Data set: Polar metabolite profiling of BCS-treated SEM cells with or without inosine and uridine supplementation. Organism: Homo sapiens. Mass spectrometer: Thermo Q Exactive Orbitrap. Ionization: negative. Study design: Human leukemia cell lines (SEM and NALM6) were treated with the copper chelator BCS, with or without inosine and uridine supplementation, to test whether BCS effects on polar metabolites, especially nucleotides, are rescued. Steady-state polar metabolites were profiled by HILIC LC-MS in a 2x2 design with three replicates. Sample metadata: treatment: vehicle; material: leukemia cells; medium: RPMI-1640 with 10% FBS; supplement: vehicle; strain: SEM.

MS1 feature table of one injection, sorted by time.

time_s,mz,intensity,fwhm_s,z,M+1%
140,258.171,6.1e5,17,-,-
140,183.103,3.7e5,8,-,-
140,819.561,3.3e5,14,-,-
140,334.095,3.2e5,11,-,-
140,185.156,3.2e5,7,-,-
140,398.229,2.7e5,9,-,-
140,187.098,2.3e5,14,-,-
140,217.043,2.2e5,12,-,-
140,99.009,2.1e5,39,-,-
141,243.160,5.7e5,9,-,-
142,661.057,7.3e5,14,1,44
142,336.327,4.4e5,50,-,-
142,313.164,2.0e5,8,-,-
142,94.337,1.8e5,7,-,-
142,197.980,1.8e5,7,-,-
143,207.013,5.5e5,9,-,-
143,157.088,5.2e5,23,-,-
143,868.575,4.1e5,37,-,-
143,200.130,4.1e5,13,-,-
143,149.037,3.7e5,7,-,-
143,153.024,2.7e5,5,-,-
143,667.997,2.4e5,7,-,-
143,745.560,2.0e5,14,-,-
143,71.890,1.8e5,5,-,-
144,274.002,1.4e6,23,-,-
144,165.068,4.4e5,18,-,-
144,200.003,4.2e5,16,-,-
144,109.042,2.6e5,3,-,-
144,197.083,2.5e5,12,-,-
144,75.009,1.5e5,29,-,-
144,378.953,1.2e5,6,-,-
146,199.976,1.5e6,10,-,-
146,125.989,1.1e6,12,-,-
146,623.981,5.7e5,7,-,-
146,201.973,4.4e5,13,-,-
146,206.005,4.0e5,16,-,-
146,227.129,2.5e5,12,-,-
146,136.042,2.0e5,12,-,-
147,192.013,1.2e6,14,1,7
147,141.984,5.7e5,12,-,-
147,126.997,4.1e5,9,-,-
147,237.052,3.4e5,13,-,-
147,197.013,2.5e5,9,-,-
147,176.036,1.7e5,12,-,-
148,161.037,1.5e6,14,-,-
148,277.029,1.1e6,15,-,-
148,279.992,6.2e5,18,-,-
148,127.986,3.0e5,10,-,-
148,560.992,2.5e5,7,-,-
148,143.981,1.8e5,14,-,-
148,87.009,1.8e5,6,-,-
148,869.578,1.7e5,25,-,-
148,232.024,1.7e5,14,-,-
148,790.550,1.6e5,16,-,-
148,128.994,1.5e5,9,-,-
148,625.978,1.4e5,8,-,-
148,85.029,1.0e5,10,-,-
148,177.093,8.6e4,15,-,-
149,147.031,2.2e5,33,-,-
149,215.093,9.1e4,22,-,-
150,192.067,5.0e5,14,-,-
150,170.029,1.8e5,21,-,-
150,199.983,1.1e5,6,-,-
151,199.008,3.8e5,10,-,-
151,143.072,2.8e5,22,-,-
151,423.034,2.6e5,12,-,-
151,213.964,1.9e5,8,-,-
151,191.021,1.8e5,25,-,-
151,166.016,1.6e5,15,-,-
151,584.357,1.5e5,8,-,-
151,395.000,1.3e5,8,-,-
151,199.077,1.2e5,16,-,-
151,247.119,1.2e5,16,-,-
151,94.226,1.2e5,6,-,-
151,243.124,1.1e5,20,-,-
151,202.109,1.0e5,10,-,-
151,316.010,1.0e5,10,-,-
151,125.062,1.0e5,18,-,-
151,261.134,9.7e4,9,-,-
151,167.109,9.5e4,7,-,-
151,205.108,9.5e4,7,-,-
152,648.983,7.4e5,29,-,-
152,503.980,5.2e5,18,1,24
152,137.026,3.5e5,12,-,-
152,185.083,3.1e5,25,-,-
152,180.034,3.0e5,12,-,-
152,171.067,3.0e5,21,-,-
152,229.145,2.7e5,27,-,-
152,187.062,2.5e5,18,-,-
152,71.890,2.1e5,18,-,-
152,157.052,1.7e5,25,-,-
152,294.179,1.6e5,14,-,-
152,137.062,1.0e5,22,-,-
152,179.991,8.7e4,7,-,-
152,198.955,8.4e4,13,-,-
152,134.866,7.9e4,9,-,-
152,127.041,6.9e4,9,-,-
154,180.989,5.3e5,33,-,-
154,101.061,2.2e5,18,-,-
154,415.007,1.6e5,17,-,-
154,217.109,1.5e5,7,-,-
154,182.988,1.2e5,9,-,-
154,165.993,1.1e5,13,-,-
154,273.134,1.1e5,14,-,-
154,199.135,1.1e5,21,-,-
154,241.035,9.6e4,8,-,-
155,381.980,3.6e5,20,-,-
155,151.041,1.8e5,13,-,-
155,894.589,1.6e5,25,-,-
155,378.814,1.5e5,13,-,-
155,752.560,1.5e5,10,-,-
155,171.013,1.3e5,14,-,-
155,226.009,1.1e5,7,-,-
155,888.572,9.1e4,6,-,-
155,776.562,8.5e4,13,-,-
155,94.993,7.9e4,9,-,-
155,91.178,6.8e4,16,-,-
156,186.114,8.8e5,21,1,12
156,96.970,2.3e5,35,-,-
156,649.986,2.1e5,31,-,-
156,861.554,8.8e4,9,-,-
157,172.992,4.9e5,10,-,-
157,156.014,1.2e5,8,-,-
157,135.046,1.1e5,16,-,-
157,146.026,1.0e5,13,-,-
157,451.090,9.8e4,15,-,-
157,236.106,8.0e4,17,-,-
157,158.083,7.9e4,16,-,-
157,812.547,7.1e4,8,-,-
158,647.990,1.3e6,31,-,-
158,397.947,3.4e5,27,-,-
158,172.000,1.8e5,17,-,-
158,98.025,1.6e5,22,-,-
158,786.532,1.3e5,18,-,-
158,179.072,1.0e5,8,-,-
158,698.560,9.4e4,9,-,-
158,147.058,8.4e4,10,-,-
158,175.098,8.2e4,10,-,-
158,126.013,7.5e4,9,-,-
158,74.025,7.1e4,16,-,-
158,149.995,7.1e4,15,-,-
159,179.996,9.0e5,33,-,-
159,170.002,4.9e5,16,-,-
159,190.055,4.2e5,21,-,-
159,874.620,8.6e4,8,-,-
159,156.002,8.0e4,6,-,-
161,446.971,7.6e5,22,-,-
161,145.015,1.4e5,23,-,-
161,173.046,1.2e5,17,-,-
161,96.009,1.0e5,23,-,-
161,310.002,9.9e4,12,-,-
162,223.986,2.3e5,28,-,-
162,413.942,1.7e5,17,-,-
162,371.059,1.6e5,14,-,-
162,88.004,1.1e5,13,-,-
162,184.992,1.0e5,13,-,-
163,366.970,5.8e5,16,-,-
163,91.022,4.3e5,13,-,-
163,127.078,1.5e5,24,-,-
163,213.187,9.6e4,10,-,-
163,350.964,9.0e4,6,-,-
164,147.021,6.0e5,32,-,-
164,447.974,1.6e5,25,-,-
164,85.004,1.5e5,24,-,-
164,734.008,1.4e5,13,-,-
164,200.998,1.2e5,24,-,-
164,179.992,1.0e5,16,-,-
164,179.057,8.7e4,10,-,-
165,224.978,1.3e5,20,-,-
165,115.005,1.3e5,24,-,-
165,856.610,8.5e4,10,-,-
165,113.062,8.3e4,10,-,-
166,462.899,1.5e5,14,-,-
166,100.986,1.5e5,30,-,-
166,177.031,1.3e5,21,-,-
166,322.980,1.0e5,12,-,-
166,774.547,1.0e5,16,-,-
166,262.988,7.0e4,8,-,-
166,414.919,6.7e4,8,-,-
168,121.031,1.6e6,20,1,8
168,154.016,1.8e5,28,-,-
168,153.989,1.6e5,9,-,-
168,337.331,1.2e5,15,-,-
168,185.113,1.1e5,25,-,-
168,749.537,1.0e5,21,-,-
168,253.217,6.9e4,16,-,-
169,142.964,1.1e6,6,-,-
169,80.965,1.0e6,58,-,-
169,94.995,2.1e5,5,-,-
169,122.996,1.6e5,16,-,-
169,85.029,1.2e5,9,-,-
169,86.025,1.0e5,25,-,-
169,145.088,9.2e4,10,-,-
169,204.052,9.0e4,6,-,-
170,106.996,2.8e5,12,-,-
170,122.008,2.5e5,28,-,-
170,183.013,2.1e5,10,-,-
170,120.010,2.1e5,13,-,-
170,101.025,1.7e5,32,-,-
171,83.014,1.1e6,12,-,-
171,150.991,3.3e5,37,-,-
171,110.026,1.3e5,30,-,-
172,442.931,1.3e5,8,-,-
173,425.003,6.0e5,10,-,-
173,153.989,4.0e5,7,-,-
173,427.166,2.5e5,8,-,-
173,165.998,1.6e5,15,-,-
174,460.904,1.7e6,23,1,26
174,854.886,1.6e6,9,1,37
174,448.919,4.0e5,6,-,-
174,89.024,3.7e5,13,-,-
174,144.031,2.5e5,16,-,-
174,367.971,2.4e5,15,-,-
174,127.969,2.1e5,7,-,-
176,274.984,4.8e5,6,-,-
176,106.737,3.8e5,14,-,-
176,184.970,3.7e5,9,-,-
176,426.704,3.4e5,15,-,-
176,431.931,2.9e5,6,-,-
176,186.966,2.7e5,8,-,-
176,167.959,2.3e5,6,-,-
176,155.990,1.9e5,7,-,-
176,820.970,1.9e5,18,-,-
177,184.953,3.6e5,6,-,-
177,427.177,3.1e5,6,-,-
178,381.970,5.7e5,8,-,-
178,212.966,4.6e5,12,-,-
178,293.952,2.8e5,7,-,-
178,157.963,1.8e5,9,-,-
179,430.927,1.3e6,14,-,-
179,170.010,5.6e5,9,-,-
179,151.964,4.8e5,22,-,-
179,181.992,3.3e5,25,-,-
180,94.996,8.6e5,7,-,-
180,152.983,7.0e5,10,-,-
180,106.997,6.3e5,8,-,-
180,111.010,3.4e5,31,-,-
180,307.112,3.2e5,9,-,-
181,152.972,8.8e5,25,-,-
181,113.962,6.2e5,9,-,-
181,166.055,4.7e5,39,-,-
183,230.947,1.4e6,36,-,-
183,258.008,1.3e6,8,-,-
183,641.945,1.0e6,9,-,-
183,245.971,9.1e5,9,-,-
183,108.977,5.8e5,9,-,-
184,294.960,1.6e6,29,-,-
187,721.160,1.0e6,14,-,-
187,707.143,8.7e5,16,-,-
187,92.014,7.1e5,14,-,-
188,128.965,1.4e6,29,-,-
188,278.983,1.4e6,13,-,-
188,293.968,1.2e6,24,-,-
189,155.964,6.3e5,14,-,-
191,307.003,1.5e6,9,-,-
191,114.969,1.3e6,21,-,-
191,261.958,1.2e6,24,-,-
191,154.994,9.7e5,14,-,-
191,197.007,8.6e5,8,-,-
192,257.935,1.7e6,7,-,-
192,189.980,1.1e6,8,-,-
192,146.008,8.7e5,8,-,-
193,109.984,1.4e6,20,-,-
193,141.986,1.4e6,6,-,-
194,201.997,1.0e6,10,-,-
194,156.967,1.0e6,24,-,-
195,185.961,1.2e6,31,-,-
196,138.991,1.7e6,14,-,-
196,231.995,1.1e6,11,-,-
197,197.992,1.5e6,15,-,-
207,824.910,1.7e6,38,-,-
207,76.748,1.2e6,13,-,-
207,204.999,1.0e6,21,-,-
208,259.965,1.4e6,17,-,-
209,126.987,1.6e6,21,-,-
209,111.010,1.4e6,11,-,-
211,151.995,1.5e6,26,-,-
211,178.988,1.4e6,9,-,-
211,155.990,1.2e6,32,-,-
212,262.977,1.6e6,11,-,-
212,159.986,1.4e6,9,-,-
212,139.031,1.4e6,33,-,-
212,197.007,1.2e6,16,-,-
212,246.985,1.1e6,7,-,-
214,201.997,1.3e6,6,-,-
215,257.934,1.6e6,18,-,-
217,140.994,1.4e6,14,-,-
223,226.019,1.3e6,6,-,-
224,175.976,1.4e6,16,-,-
225,261.989,1.7e6,37,-,-
226,198.987,1.6e6,11,-,-
227,194.012,1.6e6,15,-,-
230,80.980,1.1e6,21,-,-
238,310.977,1.2e6,9,-,-
238,196.041,1.0e6,10,-,-
246,76.748,1.3e6,49,-,-
247,170.993,1.7e6,25,-,-
255,151.995,1.6e6,24,-,-
255,198.015,1.3e6,8,-,-
255,88.218,1.3e6,5,-,-
260,197.007,1.6e6,9,-,-
265,88.218,1.5e6,14,-,-
266,218.990,1.6e6,10,-,-
273,98.994,9.8e5,9,-,-
274,146.008,1.3e6,6,-,-
278,88.218,1.4e6,18,-,-
278,155.990,1.3e6,13,-,-
283,138.944,1.3e6,24,-,-
285,198.986,1.6e6,22,-,-
287,178.988,1.7e6,21,-,-
287,147.016,1.3e6,7,-,-
289,305.978,1.3e6,17,-,-
289,272.002,1.2e6,16,-,-
292,410.959,1.7e6,13,-,-
292,205.992,1.5e6,10,-,-
292,140.052,1.2e6,15,-,-
293,261.990,1.1e6,10,-,-
294,182.010,1.6e6,15,-,-
294,148.995,1.6e6,15,-,-
295,194.012,8.3e5,15,-,-
296,137.106,1.4e6,5,-,-
296,277.989,1.2e6,10,-,-
298,147.031,1.5e6,13,-,-
298,229.999,1.1e6,8,-,-
299,94.981,1.2e6,27,-,-
300,294.993,8.2e5,16,-,-
301,311.168,8.2e5,29,-,-
303,218.991,8.0e5,10,-,-
304,428.933,1.3e6,22,-,-
304,258.024,1.1e6,8,-,-
304,396.934,9.2e5,10,-,-
304,88.108,5.9e5,39,-,-
306,255.233,1.4e6,30,-,-
306,154.997,1.1e6,32,-,-
307,394.915,1.3e6,20,-,-
307,593.982,1.2e6,25,-,-
308,213.982,1.4e6,33,-,-
308,153.990,1.4e6,17,-,-
308,426.953,1.0e6,15,-,-
308,197.006,7.5e5,16,-,-
308,380.985,7.3e5,6,-,-
308,157.012,5.9e5,7,-,-
309,108.004,7.0e5,21,-,-
310,94.996,1.6e6,9,-,-
310,138.003,1.6e6,31,-,-
310,595.981,1.3e6,51,-,-
311,258.977,1.4e6,9,-,-
312,109.985,5.8e5,10,-,-
314,198.987,6.9e5,9,-,-
314,233.977,6.8e5,29,-,-
314,88.218,5.7e5,22,-,-
315,200.984,5.8e5,22,-,-
316,199.991,7.4e5,25,-,-
316,98.994,5.0e5,51,-,-
316,233.986,4.0e5,14,-,-
317,228.951,5.8e5,12,-,-
318,151.995,8.2e5,13,-,-
319,410.959,9.4e5,40,-,-
319,364.991,8.1e5,23,-,-
319,178.993,7.8e5,21,-,-
319,260.969,6.7e5,15,-,-
319,156.003,4.5e5,9,-,-
321,176.985,1.1e6,6,-,-
321,262.983,9.0e5,15,-,-
322,396.934,1.1e6,12,-,-
322,707.143,5.8e5,15,-,-
322,218.991,5.4e5,7,-,-
322,197.738,4.7e5,21,-,-
323,197.481,1.0e6,8,-,-
323,154.994,5.9e5,6,-,-
324,814.920,1.2e6,28,-,-
324,229.016,8.2e5,7,-,-
325,395.045,7.4e5,32,-,-
325,159.031,6.5e5,25,-,-
325,261.988,6.1e5,8,-,-
326,126.969,6.6e5,14,-,-
329,395.994,1.2e6,12,-,-
330,427.939,1.6e6,21,-,-
330,378.969,6.6e5,12,-,-
331,152.986,1.2e6,50,-,-
331,394.907,1.0e6,13,-,-
332,372.958,7.4e5,7,-,-
332,261.989,6.0e5,12,-,-
333,394.764,1.2e6,16,-,-
333,339.200,8.0e5,15,-,-
334,257.875,1.0e6,8,-,-
334,153.990,9.5e5,25,-,-
334,141.021,9.1e5,20,-,-
334,214.995,5.2e5,14,-,-
337,363.996,5.4e5,42,-,-
337,294.993,4.6e5,12,-,-
338,377.053,9.9e5,22,-,-
338,258.088,6.9e5,13,-,-
339,759.971,4.8e5,8,-,-
339,234.985,3.5e5,21,-,-
341,174.013,9.5e5,20,-,-
341,834.904,3.8e5,9,-,-
343,707.144,5.6e5,35,-,-
343,100.012,5.4e5,6,-,-
344,392.036,1.4e6,21,-,-
